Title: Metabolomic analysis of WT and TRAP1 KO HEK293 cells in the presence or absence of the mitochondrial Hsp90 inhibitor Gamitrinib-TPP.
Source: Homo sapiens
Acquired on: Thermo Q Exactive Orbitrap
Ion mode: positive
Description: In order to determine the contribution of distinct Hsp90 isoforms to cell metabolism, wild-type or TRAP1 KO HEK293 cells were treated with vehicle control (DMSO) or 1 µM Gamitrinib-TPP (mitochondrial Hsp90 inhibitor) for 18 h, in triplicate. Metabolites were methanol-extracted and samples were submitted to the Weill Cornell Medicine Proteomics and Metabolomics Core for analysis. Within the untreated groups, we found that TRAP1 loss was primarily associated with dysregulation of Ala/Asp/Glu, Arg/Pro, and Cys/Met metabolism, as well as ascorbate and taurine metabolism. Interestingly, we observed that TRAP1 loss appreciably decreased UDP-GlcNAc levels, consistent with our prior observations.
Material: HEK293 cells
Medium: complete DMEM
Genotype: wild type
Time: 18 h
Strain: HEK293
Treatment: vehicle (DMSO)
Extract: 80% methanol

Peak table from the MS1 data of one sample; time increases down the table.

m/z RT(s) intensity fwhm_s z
456.858 1095 2.5e4 142 -
427.932 1098 2.2e4 150 -
207.078 1098 2.0e4 151 -
428.037 1098 1.7e4 20 -
110.060 1101 3.7e4 392 -
402.875 1102 2.8e4 86 -
377.925 1102 2.2e4 90 -
153.066 1102 1.9e4 42 -
432.888 1103 5.0e4 90 -
414.877 1103 2.8e4 90 -
109.076 1103 2.7e4 325 -
222.001 1109 7.0e4 153 -
393.298 1109 4.8e4 108 -
261.121 1109 3.7e4 100 -
311.945 1109 2.2e4 132 -
164.107 1109 2.2e4 388 -
281.968 1109 2.0e4 102 -
368.906 1110 1.7e4 86 -
247.004 1111 3.2e4 128 -
88.112 1113 1.8e5 449 -
331.944 1113 3.2e4 146 -
121.086 1113 2.6e4 239 -
400.887 1114 4.4e4 87 -
245.071 1114 3.5e4 87 -
228.064 1114 2.5e4 128 -
444.894 1117 1.8e4 81 -
234.077 1119 9.1e4 243 -
146.081 1121 3.9e4 436 -
352.971 1121 3.4e4 91 -
394.932 1121 2.3e4 86 -
274.994 1121 2.3e4 110 -
313.934 1121 1.8e4 147 -
298.944 1122 6.3e4 121 -
276.962 1122 2.3e4 82 -
304.899 1122 2.1e4 91 -
226.988 1122 1.8e4 94 -
264.011 1123 6.0e4 110 -
375.937 1123 5.9e4 95 -
146.019 1123 3.9e4 145 -
389.977 1123 2.0e4 89 -
346.982 1125 7.5e4 91 1
351.937 1126 9.7e4 92 1
454.869 1126 7.2e4 130 -
338.884 1126 2.6e4 89 -
275.978 1127 7.7e4 142 -
180.159 1127 7.2e4 424 -
329.005 1127 4.5e4 298 -
424.858 1127 2.7e4 141 -
293.989 1128 6.7e4 102 -
299.978 1128 2.0e4 96 -
198.001 1130 6.7e4 139 -
162.034 1130 4.9e4 142 -
370.982 1130 3.4e4 130 -
239.027 1130 2.4e4 137 -
315.971 1130 2.2e4 82 -
322.910 1131 1.1e5 92 1
476.852 1131 3.2e4 87 -
334.961 1131 1.7e4 95 -
186.034 1132 2.3e5 164 1
452.881 1132 1.4e5 83 -
391.284 1132 1.0e5 440 -
374.903 1132 4.3e4 86 -
206.028 1132 3.1e4 146 -
346.881 1132 2.7e4 89 -
106.972 1132 2.1e4 119 -
468.854 1132 2.1e4 86 -
278.903 1134 4.2e4 87 -
536.862 1134 2.7e4 90 1
246.933 1134 2.6e4 139 -
418.893 1134 2.6e4 63 -
316.955 1135 2.4e4 74 -
144.928 1136 8.7e4 141 -
216.012 1136 4.0e4 115 -
652.842 1136 2.0e4 78 -
204.923 1136 1.9e4 147 -
186.995 1138 4.2e4 86 -
258.022 1138 3.9e4 102 -
210.957 1138 2.2e4 81 -
244.933 1138 2.1e4 90 -
234.918 1138 1.9e4 44 -
262.888 1138 1.8e4 8 -
104.992 1179 3.3e4 4 -
71.086 1180 1.7e4 7 -
136.062 1186 7.3e4 4 1
98.071 1187 8.5e4 6 -
81.045 1187 2.8e4 6 -
183.062 1187 2.3e4 11 -
199.039 1187 2.2e4 10 -
327.008 1187 1.7e4 6 -
84.081 1189 7.6e4 6 -
101.096 1189 4.0e4 6 -
104.992 1189 3.0e4 7 -
146.165 1189 2.3e4 11 -
140.002 1190 2.9e4 10 -
247.094 1191 4.9e4 29 1
81.045 1193 3.4e4 5 -
104.034 1194 8.8e4 8 -
87.092 1194 4.8e4 5 -
141.066 1194 2.8e4 8 -
101.096 1195 1.2e5 5 -
125.090 1195 9.9e4 7 -
71.086 1195 4.8e4 5 -
147.077 1200 6.4e4 5 -
168.050 1201 8.5e4 38 -
151.024 1204 8.2e4 38 -
125.084 1204 3.7e4 23 -
124.092 1204 2.3e4 26 -
124.091 1204 2.0e4 22 -
135.040 1204 1.8e4 26 -
104.034 1205 1.5e5 29 -
99.079 1205 8.2e4 8 -
126.016 1205 7.2e4 40 -
149.056 1205 4.2e4 34 -
82.053 1205 4.1e4 10 -
150.040 1205 3.6e4 36 -
157.022 1205 2.6e4 34 -
191.066 1205 2.1e4 37 -
140.032 1206 7.7e4 36 -
173.006 1206 6.6e4 40 -
156.027 1206 3.1e4 32 -
161.056 1206 2.6e4 29 -
172.022 1206 2.4e4 34 -
158.056 1211 2.7e4 37 -
119.045 1211 2.2e4 29 -
71.086 1212 1.0e5 19 1
194.129 1212 2.0e4 28 -
72.068 1212 1.8e4 28 -
123.079 1213 2.3e5 15 1
87.081 1213 2.0e5 18 1
118.050 1213 1.8e5 30 -
98.096 1213 1.7e5 19 -
90.073 1213 1.5e5 18 -
128.118 1213 1.3e5 12 -
100.063 1213 1.1e5 19 -
112.112 1213 7.7e4 19 -
115.112 1213 5.8e4 19 -
172.072 1213 5.5e4 36 -
298.082 1213 4.5e4 29 -
107.060 1213 4.1e4 21 -
115.073 1213 4.1e4 18 -
73.047 1213 3.7e4 28 -
299.062 1213 3.5e4 29 -
175.071 1213 3.2e4 36 -
83.086 1213 3.0e4 21 -
131.045 1213 2.9e4 29 -
91.057 1213 2.9e4 18 -
73.065 1213 2.3e4 19 -
103.075 1213 2.1e4 26 -
160.061 1213 2.0e4 63 -
188.067 1213 1.7e4 33 -
131.107 1213 1.7e4 36 -
297.082 1215 2.3e5 30 -
159.077 1215 6.2e4 30 -
130.061 1215 5.2e4 34 -
145.061 1215 4.5e4 37 -
224.063 1215 3.7e4 26 -
299.079 1215 3.4e4 29 -
174.087 1215 2.8e4 36 -
171.088 1215 2.7e4 30 -
141.027 1215 2.4e4 22 -
169.072 1215 1.9e4 37 -
322.078 1215 1.8e4 22 -
155.043 1215 1.8e4 30 -
92.034 1215 1.8e4 43 -
198.087 1215 1.8e4 34 -
143.045 1215 1.7e4 45 -
94.053 1216 3.0e4 23 -
85.040 1219 6.2e4 28 -
101.071 1220 2.2e5 21 1
87.092 1220 1.8e5 19 -
75.055 1220 1.4e5 21 -
117.066 1220 1.4e5 33 -
84.056 1220 7.3e4 28 -
153.077 1220 5.2e4 26 -
112.087 1220 5.1e4 19 -
91.050 1220 5.0e4 29 -
131.082 1220 5.0e4 37 -
89.071 1220 4.2e4 21 -
144.077 1220 3.6e4 36 -
160.072 1220 3.2e4 34 -
141.077 1220 3.1e4 37 -
186.087 1220 2.5e4 37 -
118.061 1220 2.5e4 33 -
133.061 1222 1.7e5 30 -
126.066 1222 9.5e4 33 -
128.082 1222 5.4e4 32 -
158.093 1222 5.3e4 32 -
116.082 1222 4.8e4 27 -
176.106 1222 4.6e4 18 -
96.056 1222 3.7e4 18 -
86.084 1222 3.6e4 33 -
197.103 1222 2.4e4 26 -
157.072 1222 1.9e4 33 -
184.108 1222 1.9e4 26 -
126.103 1223 2.4e5 18 -
137.082 1223 2.0e5 19 1
178.109 1223 2.0e5 23 1
149.082 1223 1.7e5 19 1
161.082 1223 1.4e5 25 -
140.082 1223 1.3e5 30 -
